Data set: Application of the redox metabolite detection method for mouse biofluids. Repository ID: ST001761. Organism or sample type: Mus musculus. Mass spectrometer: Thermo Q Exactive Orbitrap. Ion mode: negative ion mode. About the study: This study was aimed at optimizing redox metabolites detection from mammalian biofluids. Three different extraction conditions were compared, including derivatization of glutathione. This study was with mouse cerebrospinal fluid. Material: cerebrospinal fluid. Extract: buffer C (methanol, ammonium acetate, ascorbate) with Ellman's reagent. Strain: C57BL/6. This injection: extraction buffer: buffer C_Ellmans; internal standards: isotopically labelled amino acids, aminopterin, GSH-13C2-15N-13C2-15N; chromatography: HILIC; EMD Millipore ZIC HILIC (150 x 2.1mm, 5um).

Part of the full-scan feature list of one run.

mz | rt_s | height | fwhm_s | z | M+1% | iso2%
243.986 | 291 | 1.7e5 | 18 | - | - | -
365.977 | 291 | 1.2e5 | 7 | - | - | -
271.037 | 292 | 1.6e5 | 9 | - | - | -
394.910 | 293 | 3.7e5 | 7 | - | - | -
257.953 | 293 | 3.5e5 | 7 | - | - | -
395.176 | 293 | 2.9e5 | 7 | - | - | -
212.985 | 293 | 2.2e5 | 12 | - | - | -
110.025 | 293 | 2.1e5 | 7 | - | - | -
306.964 | 293 | 1.3e5 | 9 | - | - | -
129.093 | 293 | 1.2e5 | 7 | - | - | -
174.100 | 294 | 7.3e5 | 18 | - | - | -
395.028 | 294 | 3.2e5 | 4 | - | - | -
365.001 | 294 | 3.2e5 | 34 | - | - | -
164.073 | 294 | 2.9e5 | 9 | - | - | -
233.156 | 294 | 2.1e5 | 12 | - | - | -
124.988 | 294 | 2.1e5 | 6 | - | - | -
82.997 | 294 | 1.9e5 | 9 | - | - | -
352.983 | 294 | 1.7e5 | 6 | - | - | -
187.023 | 294 | 1.6e5 | 9 | - | - | -
316.041 | 294 | 1.6e5 | 13 | - | - | -
246.024 | 294 | 1.4e5 | 4 | - | - | -
595.984 | 294 | 9.5e4 | 4 | - | - | -
284.270 | 294 | 8.3e4 | 4 | - | - | -
254.222 | 294 | 7.7e4 | 6 | - | - | -
345.003 | 295 | 1.1e5 | 6 | - | - | -
257.960 | 295 | 9.5e5 | 4 | - | - | -
138.991 | 295 | 3.9e5 | 7 | - | - | -
395.046 | 295 | 3.8e5 | 3 | - | - | -
257.937 | 295 | 3.7e5 | 4 | - | - | -
394.880 | 295 | 3.6e5 | 3 | - | - | -
258.024 | 295 | 3.5e5 | 3 | - | - | -
103.041 | 295 | 2.0e5 | 7 | - | - | -
262.984 | 295 | 1.8e5 | 9 | - | - | -
171.103 | 295 | 1.6e5 | 6 | - | - | -
297.154 | 295 | 1.6e5 | 15 | - | - | -
267.234 | 295 | 9.8e4 | 4 | - | - | -
217.021 | 297 | 6.5e5 | 37 | - | - | -
230.020 | 297 | 2.4e5 | 20 | - | - | -
294.995 | 297 | 2.4e5 | 6 | - | - | -
180.994 | 297 | 1.9e5 | 9 | - | - | -
269.250 | 297 | 1.9e5 | 21 | - | - | -
234.971 | 297 | 1.8e5 | 14 | - | - | -
391.035 | 297 | 1.3e5 | 3 | - | - | -
322.990 | 297 | 1.1e5 | 6 | - | - | -
689.160 | 297 | 1.0e5 | 9 | - | - | -
277.020 | 298 | 2.1e5 | 8 | - | - | -
233.156 | 298 | 2.0e5 | 3 | - | - | -
84.333 | 298 | 1.3e5 | 6 | - | - | -
247.012 | 298 | 8.1e4 | 4 | - | - | -
111.009 | 300 | 4.7e5 | 63 | - | - | -
197.481 | 300 | 4.2e5 | 4 | - | - | -
228.980 | 300 | 3.5e5 | 6 | - | - | -
93.035 | 300 | 2.1e5 | 16 | - | - | -
198.003 | 300 | 2.1e5 | 13 | - | - | -
277.030 | 300 | 2.0e5 | 3 | - | - | -
229.012 | 300 | 1.9e5 | 6 | - | - | -
365.977 | 300 | 1.8e5 | 8 | - | - | -
126.969 | 300 | 1.6e5 | 10 | - | - | -
108.004 | 300 | 1.5e5 | 6 | - | - | -
154.997 | 301 | 2.3e5 | 15 | - | - | -
258.093 | 301 | 2.1e5 | 9 | - | - | -
555.025 | 301 | 2.0e5 | 6 | - | - | -
297.049 | 301 | 1.8e5 | 18 | - | - | -
87.996 | 301 | 1.7e5 | 19 | - | - | -
394.753 | 301 | 1.7e5 | 6 | - | - | -
156.002 | 301 | 1.4e5 | 6 | - | - | -
228.997 | 301 | 9.3e4 | 14 | - | - | -
325.186 | 302 | 5.4e5 | 78 | 1 | 22 | -
311.170 | 302 | 4.7e5 | 25 | - | - | -
594.982 | 302 | 4.4e5 | 7 | - | - | -
428.935 | 302 | 4.1e5 | 5 | - | - | -
395.177 | 302 | 2.1e5 | 4 | - | - | -
531.946 | 303 | 2.6e5 | 27 | - | - | -
205.975 | 303 | 2.3e5 | 10 | - | - | -
834.907 | 303 | 2.0e5 | 21 | - | - | -
174.003 | 303 | 1.9e5 | 13 | - | - | -
124.987 | 303 | 1.9e5 | 12 | - | - | -
103.040 | 304 | 2.6e5 | 27 | - | - | -
165.020 | 304 | 2.5e5 | 32 | - | - | -
151.041 | 304 | 1.8e5 | 22 | - | - | -
761.974 | 304 | 1.7e5 | 15 | - | - | -
247.012 | 304 | 7.2e4 | 10 | - | - | -
143.108 | 306 | 7.2e5 | 77 | - | - | -
115.077 | 306 | 4.8e5 | 66 | - | - | -
394.887 | 306 | 2.9e5 | 2 | - | - | -
259.972 | 306 | 2.8e5 | 4 | - | - | -
728.002 | 306 | 2.7e5 | 10 | - | - | -
384.977 | 306 | 2.0e5 | 25 | - | - | -
229.012 | 306 | 1.9e5 | 6 | - | - | -
274.007 | 306 | 1.2e5 | 8 | - | - | -
312.174 | 306 | 1.2e5 | 3 | - | - | -
350.967 | 306 | 1.1e5 | 6 | - | - | -
154.994 | 306 | 1.1e5 | 6 | - | - | -
154.982 | 306 | 1.1e5 | 7 | - | - | -
241.975 | 306 | 1.0e5 | 3 | - | - | -
82.996 | 306 | 1.0e5 | 12 | - | - | -
261.991 | 306 | 9.4e4 | 3 | - | - | -
210.003 | 306 | 8.6e4 | 6 | - | - | -
563.010 | 306 | 7.1e4 | 6 | - | - | -
395.039 | 307 | 2.6e5 | 3 | - | - | -
396.935 | 307 | 8.5e4 | 4 | - | - | -
274.999 | 307 | 6.1e4 | 6 | - | - | -
91.022 | 307 | 9.8e5 | 32 | - | - | -
395.017 | 307 | 4.8e5 | 4 | - | - | -
394.909 | 307 | 4.4e5 | 6 | - | - | -
395.009 | 307 | 4.3e5 | 3 | - | - | -
256.238 | 307 | 3.9e5 | 4 | - | - | -
258.004 | 307 | 3.7e5 | 3 | - | - | -
228.026 | 307 | 3.2e5 | 4 | - | - | -
275.030 | 307 | 2.6e5 | 6 | - | - | -
95.014 | 307 | 1.9e5 | 15 | - | - | -
228.001 | 307 | 1.8e5 | 9 | - | - | -
180.994 | 307 | 1.7e5 | 7 | - | - | -
73.030 | 307 | 1.1e5 | 16 | - | - | -
290.014 | 307 | 1.0e5 | 7 | - | - | -
233.978 | 307 | 8.8e4 | 7 | - | - | -
280.237 | 307 | 8.5e4 | 4 | - | - | -
278.985 | 307 | 7.1e4 | 4 | - | - | -
271.036 | 308 | 8.0e4 | 16 | - | - | -
235.172 | 308 | 7.8e4 | 6 | - | - | -
106.996 | 309 | 6.5e5 | 22 | - | - | -
187.023 | 309 | 9.5e4 | 10 | - | - | -
254.222 | 309 | 8.3e4 | 6 | - | - | -
394.917 | 310 | 2.3e5 | 4 | - | - | -
257.956 | 310 | 2.3e5 | 4 | - | - | -
175.025 | 310 | 1.4e5 | 9 | - | - | -
211.010 | 310 | 1.2e5 | 9 | - | - | -
197.978 | 310 | 9.0e4 | 12 | - | - | -
662.128 | 310 | 7.7e4 | 10 | - | - | -
257.870 | 310 | 7.1e4 | 9 | - | - | -
261.990 | 310 | 6.2e4 | 7 | - | - | -
394.924 | 311 | 6.1e5 | 3 | - | - | -
395.942 | 311 | 1.9e5 | 10 | - | - | -
394.895 | 311 | 1.8e5 | 6 | - | - | -
292.966 | 311 | 1.6e5 | 3 | - | - | -
258.011 | 311 | 1.5e5 | 6 | - | - | -
394.760 | 311 | 1.4e5 | 15 | - | - | -
365.976 | 311 | 1.4e5 | 6 | - | - | -
261.508 | 311 | 1.1e5 | 6 | - | - | -
257.947 | 311 | 1.1e5 | 10 | - | - | -
322.989 | 311 | 5.9e4 | 7 | - | - | -
168.082 | 312 | 1.8e5 | 18 | - | - | -
372.972 | 312 | 9.6e4 | 6 | - | - | -
261.150 | 312 | 9.6e4 | 18 | - | - | -
226.019 | 312 | 8.3e4 | 9 | - | - | -
371.067 | 312 | 6.6e4 | 7 | - | - | -
200.011 | 313 | 2.5e5 | 15 | - | - | -
96.978 | 313 | 1.7e5 | 19 | - | - | -
223.029 | 313 | 8.5e4 | 10 | - | - | -
258.008 | 313 | 8.0e4 | 6 | - | - | -
228.024 | 313 | 7.7e4 | 5 | - | - | -
214.010 | 315 | 1.0e5 | 9 | - | - | -
217.036 | 315 | 6.3e4 | 9 | - | - | -
115.040 | 316 | 1.4e5 | 37 | - | - | -
326.189 | 316 | 9.7e4 | 12 | - | - | -
200.174 | 316 | 8.6e4 | 9 | - | - | -
235.171 | 316 | 7.1e4 | 9 | - | - | -
91.773 | 316 | 5.9e4 | 7 | - | - | -
90.028 | 318 | 3.1e5 | 28 | - | - | -
128.036 | 318 | 2.3e5 | 37 | - | - | -
117.020 | 318 | 2.1e5 | 35 | - | - | -
157.087 | 318 | 1.1e5 | 7 | - | - | -
129.056 | 318 | 1.0e5 | 12 | - | - | -
139.023 | 318 | 6.8e4 | 6 | - | - | -
280.237 | 318 | 6.4e4 | 9 | - | - | -
154.088 | 318 | 6.2e4 | 7 | - | - | -
153.993 | 319 | 3.5e5 | 6 | - | - | -
76.970 | 319 | 3.5e5 | 66 | - | - | -
257.956 | 319 | 1.1e5 | 4 | - | - | -
780.954 | 319 | 1.1e5 | 6 | - | - | -
277.020 | 319 | 7.7e4 | 9 | - | - | -
128.997 | 319 | 7.3e4 | 6 | - | - | -
338.959 | 319 | 6.6e4 | 4 | - | - | -
225.187 | 319 | 5.9e4 | 6 | - | - | -
250.145 | 319 | 5.9e4 | 7 | - | - | -
284.268 | 321 | 1.1e5 | 12 | - | - | -
239.202 | 321 | 9.3e4 | 6 | - | - | -
71.014 | 321 | 7.7e4 | 10 | - | - | -
144.111 | 321 | 7.4e4 | 10 | - | - | -
458.904 | 321 | 7.1e4 | 6 | - | - | -
242.221 | 321 | 6.3e4 | 15 | - | - | -
228.205 | 322 | 1.4e5 | 9 | - | - | -
277.017 | 322 | 1.1e5 | 7 | - | - | -
321.986 | 323 | 5.8e5 | 4 | 1 | 19 | -
594.980 | 323 | 4.5e5 | 4 | - | - | -
154.985 | 323 | 3.3e5 | 4 | - | - | -
261.997 | 323 | 3.2e5 | 6 | - | - | -
220.179 | 323 | 2.6e5 | 6 | - | - | -
101.061 | 323 | 2.2e5 | 50 | - | - | -
262.989 | 323 | 2.1e5 | 6 | - | - | -
343.968 | 323 | 1.8e5 | 4 | - | - | -
394.756 | 323 | 1.7e5 | 8 | - | - | -
350.994 | 323 | 1.6e5 | 4 | - | - | -
161.009 | 323 | 1.3e5 | 12 | - | - | -
228.951 | 323 | 1.3e5 | 6 | - | - | -
593.983 | 323 | 1.2e5 | 6 | - | - | -
396.997 | 323 | 1.1e5 | 7 | - | - | -
418.943 | 323 | 1.0e5 | 13 | - | - | -
122.025 | 323 | 9.2e4 | 36 | - | - | -
372.971 | 323 | 7.7e4 | 3 | - | - | -
